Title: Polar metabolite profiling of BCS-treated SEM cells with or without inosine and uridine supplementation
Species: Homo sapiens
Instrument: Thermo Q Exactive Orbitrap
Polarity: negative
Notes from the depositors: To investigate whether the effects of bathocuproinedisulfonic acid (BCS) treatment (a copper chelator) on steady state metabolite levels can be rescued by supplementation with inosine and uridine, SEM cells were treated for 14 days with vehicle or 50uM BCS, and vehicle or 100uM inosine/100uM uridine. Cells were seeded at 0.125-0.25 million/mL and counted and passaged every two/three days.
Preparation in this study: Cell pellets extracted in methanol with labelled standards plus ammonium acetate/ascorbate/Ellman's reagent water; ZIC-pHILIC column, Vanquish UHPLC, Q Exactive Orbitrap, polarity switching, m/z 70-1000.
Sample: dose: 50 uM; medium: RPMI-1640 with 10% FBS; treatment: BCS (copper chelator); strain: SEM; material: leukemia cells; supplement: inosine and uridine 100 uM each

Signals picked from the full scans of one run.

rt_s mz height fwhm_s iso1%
598 362.993 1.3e5 10 -
599 273.025 3.2e5 27 -
599 100.986 1.6e5 9 -
599 326.973 1.3e5 14 -
599 111.021 8.4e4 5 -
599 195.031 8.1e4 7 -
600 289.033 4.8e5 17 -
600 72.993 4.6e5 6 -
600 249.062 3.0e5 17 -
600 480.982 2.4e5 10 -
600 169.009 2.3e5 66 -
602 522.975 1.2e5 8 -
603 477.069 2.5e5 15 -
603 326.188 1.5e5 41 -
603 474.975 1.1e5 7 -
603 188.983 1.1e5 14 -
604 135.072 1.2e6 10 -
604 157.013 9.6e5 38 -
604 135.040 7.1e5 23 -
604 217.036 6.9e5 20 -
604 423.069 3.3e5 26 -
604 379.088 3.3e5 68 -
604 497.055 2.4e5 14 -
605 72.993 9.9e5 5 -
605 135.023 8.1e5 15 -
605 135.016 4.2e5 17 -
605 365.084 2.3e5 14 -
605 74.001 1.9e5 15 -
605 531.083 1.8e5 13 -
606 155.000 7.2e5 30 -
606 452.992 4.8e5 13 -
606 89.006 3.8e5 14 -
606 421.996 3.3e5 26 -
606 795.055 2.9e5 13 -
606 256.237 2.5e5 15 -
606 218.024 2.3e5 17 -
607 228.997 1.4e6 52 -
607 332.062 8.0e5 19 21
607 71.014 5.2e5 13 -
607 261.025 4.5e5 16 -
607 195.052 4.2e5 21 -
607 278.056 3.4e5 44 -
607 364.991 2.7e5 12 -
609 534.970 1.2e6 15 26
609 307.048 1.2e6 24 -
609 279.052 1.1e6 53 -
609 72.993 1.0e6 10 -
609 105.758 4.8e5 29 -
609 131.036 2.4e5 12 -
609 86.001 2.4e5 12 -
609 598.103 2.1e5 15 -
609 177.031 2.0e5 7 -
610 647.006 1.6e6 14 27
610 422.791 3.9e5 19 -
610 602.987 3.7e5 58 -
610 206.937 3.1e5 15 -
610 713.505 2.2e5 20 -
611 134.989 1.5e6 10 -
611 282.020 6.4e5 16 -
611 483.043 3.0e5 23 -
611 101.003 2.4e5 21 -
611 207.096 2.1e5 19 -
612 423.248 3.6e5 15 -
612 137.037 3.0e5 17 -
612 439.984 2.9e5 14 -
612 228.984 2.1e5 24 -
612 81.778 1.1e5 7 -
613 87.009 1.3e6 9 -
613 128.037 1.3e6 29 -
613 101.005 2.4e5 48 -
613 308.051 2.2e5 19 -
613 453.994 1.5e5 13 -
613 280.056 1.5e5 22 -
613 105.509 1.2e5 19 -
613 85.004 1.1e5 13 -
614 134.990 1.3e6 26 -
614 112.989 7.6e5 7 -
614 367.486 5.0e5 14 62
614 71.014 4.8e5 6 -
614 198.987 2.0e5 14 -
614 74.025 1.8e5 12 -
616 424.055 4.5e5 24 -
616 319.044 4.1e5 17 -
616 392.903 3.4e5 17 -
616 88.986 3.2e5 37 -
616 290.007 3.0e5 22 -
616 289.115 2.9e5 10 -
616 362.052 1.9e5 19 -
616 164.029 1.9e5 20 -
616 389.017 1.4e5 8 -
617 402.995 1.4e6 16 14
617 135.073 1.1e6 9 -
617 78.959 4.4e5 17 -
617 423.255 4.1e5 12 -
617 311.062 3.9e5 23 -
617 158.926 2.4e5 19 -
617 116.037 1.9e5 9 -
617 362.993 1.7e5 37 -
617 243.015 1.6e5 10 -
617 409.031 1.4e5 13 -
